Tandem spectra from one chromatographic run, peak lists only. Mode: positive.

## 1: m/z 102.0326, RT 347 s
79.015 53.1
88.022 100.0
88.099 6.2
97.033 36.3
100.034 13.7

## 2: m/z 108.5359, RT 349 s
98.512 100.0

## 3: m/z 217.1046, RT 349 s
95.086 43.4
125.095 46.1
151.937 41.3
155.065 42.0
155.107 48.2
175.151 39.2
176.965 37.1
194.051 32.9
199.093 35.7
217.107 100.0

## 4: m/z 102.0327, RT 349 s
79.016 99.3
88.020 100.0
91.029 51.1
97.028 44.4

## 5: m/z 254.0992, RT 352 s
87.039 29.4
133.097 29.9
157.119 33.5
170.985 29.9
172.098 37.1
173.100 29.9
195.221 36.6
216.916 32.0
239.150 32.5
254.101 100.0

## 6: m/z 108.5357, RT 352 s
87.005 58.7
97.511 33.6
98.514 100.0

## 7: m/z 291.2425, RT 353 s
87.054 17.7
107.087 11.8
111.117 10.8
126.035 8.4
137.123 8.4
141.099 18.0
142.105 9.3
231.210 13.5
232.215 10.9
291.244 100.0

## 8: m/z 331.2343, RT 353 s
111.955 27.4
187.048 28.8
217.057 25.2
231.863 26.1
242.074 30.1
271.200 100.0
272.146 24.8
272.203 42.0
274.100 24.8
329.237 25.7

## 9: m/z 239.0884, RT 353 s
109.098 43.4
113.094 31.3
113.144 12.6
126.096 21.7
157.164 41.6
171.966 17.5
172.096 18.1
179.066 27.1
211.938 33.7
239.089 100.0

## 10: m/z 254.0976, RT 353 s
95.088 45.8
153.160 45.8
161.128 43.1
172.096 100.0
194.070 39.6
213.921 40.3
222.103 41.7
225.102 47.9
231.932 39.6
254.096 59.7

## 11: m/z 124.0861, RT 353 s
99.012 49.6
100.044 49.6
107.062 37.2
112.041 44.6
124.084 100.0

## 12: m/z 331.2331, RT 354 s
134.106 28.8
173.126 34.8
179.181 28.3
255.223 31.8
271.202 100.0
273.196 36.9
294.831 34.4
295.240 27.3
307.181 36.9
313.299 29.3

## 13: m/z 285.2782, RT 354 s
81.068 57.6
121.097 72.7
171.120 50.5
231.209 63.6
233.221 48.5
242.142 51.5
264.157 78.8
268.299 47.5
274.159 54.5
285.274 100.0

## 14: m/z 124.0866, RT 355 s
88.025 22.2
91.025 19.2
100.032 19.5
105.936 15.8
107.058 16.5
107.951 16.2
124.088 100.0

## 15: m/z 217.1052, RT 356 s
151.937 30.9
158.080 32.6
164.974 30.3
173.076 25.9
194.980 32.0
195.119 35.4
197.006 39.9
199.992 25.3
207.107 37.1
217.105 100.0

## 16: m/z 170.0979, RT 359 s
133.977 24.1
139.002 77.8
148.969 83.3
153.091 98.2
154.986 100.0

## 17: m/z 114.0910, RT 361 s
97.068 17.6
114.090 100.0

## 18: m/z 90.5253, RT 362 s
79.016 93.5
81.523 50.8
88.020 100.0
90.525 34.4

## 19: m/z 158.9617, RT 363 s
90.974 33.3
113.022 12.3
128.956 38.6
136.035 12.3
153.960 100.0

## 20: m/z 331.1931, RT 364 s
91.053 20.6
105.068 14.8
133.104 15.3
167.108 12.5
290.186 16.4
292.106 13.9
312.183 15.3
313.184 26.6
314.183 12.5
331.197 100.0

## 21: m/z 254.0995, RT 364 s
115.075 58.7
119.082 56.9
129.091 71.6
167.149 55.0
171.135 56.9
171.956 61.5
172.029 60.5
199.166 57.8
238.116 56.0
254.097 100.0

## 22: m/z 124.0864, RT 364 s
105.005 17.9
124.086 100.0

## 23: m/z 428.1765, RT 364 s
223.102 37.6
277.003 56.1
351.254 48.7
387.146 39.7
388.150 62.5
405.159 100.0
405.442 39.7
423.172 53.4
423.213 44.4
428.175 68.3

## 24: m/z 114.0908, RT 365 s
113.067 15.7
113.964 11.1
114.091 100.0
114.119 24.1

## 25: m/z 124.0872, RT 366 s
91.027 29.6
92.027 38.8
100.026 31.1
124.088 100.0

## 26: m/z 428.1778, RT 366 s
148.109 51.8
277.002 69.9
317.056 44.0
323.309 53.6
351.127 87.9
351.194 48.2
387.146 44.6
405.158 100.0
423.170 45.8
428.175 57.8

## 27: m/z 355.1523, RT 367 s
85.095 18.8
123.116 18.8
161.068 18.2
237.919 19.8
296.348 20.8
311.020 20.4
321.268 18.8
331.182 19.5
336.287 27.5
355.151 100.0

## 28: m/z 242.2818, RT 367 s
99.056 32.6
109.100 32.6
133.102 27.5
197.185 29.5
226.180 22.3
242.282 100.0

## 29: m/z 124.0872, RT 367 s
100.036 34.6
105.030 36.6
110.975 29.4
124.087 100.0

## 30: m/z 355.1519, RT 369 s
96.087 19.6
137.094 21.4
161.131 18.9
200.125 18.6
246.102 20.5
313.216 25.2
317.254 24.3
331.184 19.2
353.310 18.6
355.151 100.0

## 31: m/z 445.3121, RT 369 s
161.131 31.2
298.181 33.3
309.184 32.3
372.317 32.8
384.213 32.8
387.149 32.3
403.176 38.8
423.164 42.1
443.304 50.8
445.315 100.0

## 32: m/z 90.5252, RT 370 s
78.764 50.0
79.153 44.1
88.023 100.0
88.522 60.2

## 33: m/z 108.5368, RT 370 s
87.008 100.0
90.949 52.4
96.009 100.0
99.064 68.3

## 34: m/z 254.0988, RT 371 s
97.099 22.2
99.928 28.0
109.065 25.1
129.096 26.1
135.118 21.3
142.094 21.7
149.135 30.0
172.098 100.0
194.080 22.2
254.099 63.8

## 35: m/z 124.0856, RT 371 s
84.057 16.8
107.062 12.7
124.086 100.0

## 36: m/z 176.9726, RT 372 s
107.951 35.4
117.930 26.0
128.951 100.0
135.949 38.6
141.959 40.9
146.959 36.2
154.953 42.5
158.955 22.0
158.973 31.5
176.970 44.9

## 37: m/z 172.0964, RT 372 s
89.937 50.4
123.966 34.5
130.963 87.6
140.980 36.3
148.972 33.6
149.973 48.7
153.142 35.4
158.079 51.3
162.028 41.6
172.100 100.0

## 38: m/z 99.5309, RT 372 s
79.014 100.0
87.002 59.7
88.021 47.6
91.023 50.0
96.005 32.3
97.015 43.6
97.029 66.9

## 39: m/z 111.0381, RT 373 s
88.025 83.3
97.011 100.0
97.033 50.7
98.010 68.8
99.014 28.3
100.012 33.3
100.034 46.4
102.036 40.6
109.029 16.7
111.040 33.3

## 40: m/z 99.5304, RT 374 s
79.513 49.5
88.020 100.0
90.527 62.4
97.272 37.6

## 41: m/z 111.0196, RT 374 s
79.019 100.0
84.042 39.4
87.004 51.1
88.024 98.5
96.954 48.9
97.009 45.3
97.027 51.8
100.009 59.9
101.042 53.3
109.015 53.3

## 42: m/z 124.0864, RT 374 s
108.085 12.1
124.086 100.0

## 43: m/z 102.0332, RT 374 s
79.016 55.3
84.967 30.9
87.902 31.6
88.022 100.0
89.020 42.8
91.968 7.9
97.030 44.7

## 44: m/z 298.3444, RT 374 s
141.049 26.8
151.146 25.9
172.107 20.2
241.215 19.3
249.959 23.5
257.250 18.5
277.037 18.1
282.309 27.1
284.173 22.6
298.343 100.0

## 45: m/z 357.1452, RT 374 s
89.061 37.3
139.110 32.9
145.101 32.3
185.026 36.0
215.134 30.4
259.160 41.6
299.160 34.8
313.033 32.9
341.256 33.5
357.148 100.0

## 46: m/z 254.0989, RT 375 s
107.091 65.5
157.121 59.3
172.093 99.1
172.138 47.8
194.081 53.1
195.074 46.9
199.107 46.0
201.117 54.0
214.094 47.8
254.097 100.0

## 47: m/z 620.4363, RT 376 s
83.052 42.7
89.059 45.3
166.089 47.3
177.111 48.0
251.035 39.3
359.110 44.7
365.131 40.7
611.208 46.0
618.419 44.0
620.438 100.0

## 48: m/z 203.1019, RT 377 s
97.992 25.8
128.949 45.2
133.074 35.5
143.989 34.8
148.969 39.4
161.063 32.9
161.095 100.0
162.005 33.5
176.091 30.3
186.101 31.0

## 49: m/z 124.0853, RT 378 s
82.023 27.4
89.025 28.1
91.026 26.3
100.032 26.3
101.028 24.6
107.965 24.6
109.037 19.6
110.935 23.5
113.033 21.4
124.085 100.0

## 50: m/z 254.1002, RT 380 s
95.092 30.4
111.115 22.1
140.900 22.6
172.094 100.0
172.117 27.7
173.099 26.3
219.209 21.2
239.147 30.9
249.092 21.7
254.100 21.7

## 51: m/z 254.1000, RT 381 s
109.096 31.7
134.968 32.9
153.123 34.2
172.096 72.6
173.099 54.9
195.144 32.9
223.040 43.9
235.104 35.4
252.154 34.2
254.098 100.0

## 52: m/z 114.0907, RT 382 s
111.995 22.6
114.092 100.0

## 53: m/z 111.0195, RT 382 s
88.024 59.7
96.009 47.8
97.031 56.7
99.012 58.9
109.013 100.0

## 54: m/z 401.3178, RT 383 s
93.071 45.7
95.088 47.8
135.119 51.5
151.092 54.3
153.102 76.1
160.133 49.3
240.921 52.9
358.313 64.5
359.313 46.4
399.179 100.0

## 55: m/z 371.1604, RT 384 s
94.974 25.4
136.121 32.5
137.134 24.3
185.031 26.5
213.060 23.1
278.916 22.0
283.257 49.2
313.248 23.9
331.300 23.5
371.161 100.0

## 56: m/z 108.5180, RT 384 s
97.029 55.1
98.014 42.5
98.513 100.0
99.175 12.6
100.173 33.1

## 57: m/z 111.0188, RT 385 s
79.019 72.0
88.022 100.0
90.086 16.8
97.027 74.8
99.010 59.8
100.010 42.1
100.036 88.8
106.030 66.4

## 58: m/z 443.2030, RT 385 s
161.100 18.6
162.996 9.9
187.122 13.7
194.783 10.4
222.989 12.1
330.049 12.1
363.235 13.1
419.171 15.3
423.176 11.3
443.205 100.0

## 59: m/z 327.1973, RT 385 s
87.061 89.7
109.098 97.1
109.125 100.0
111.121 85.3
147.945 83.8
173.157 89.7
206.184 77.9
255.032 98.5
280.825 91.2
327.200 91.2

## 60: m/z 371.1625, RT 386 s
85.103 32.0
99.078 24.0
175.058 28.4
203.132 27.6
224.211 24.0
281.165 30.7
329.193 24.0
331.680 25.8
369.296 32.4
371.165 100.0

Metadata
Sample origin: Homo sapiens
Mass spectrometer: maXis
Material: skin swab, Arm
Treatment: personal products before study
Clinical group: healthy
Method: C18 positive ESI, maXis Q-TOF
Time: week 0
Dataset: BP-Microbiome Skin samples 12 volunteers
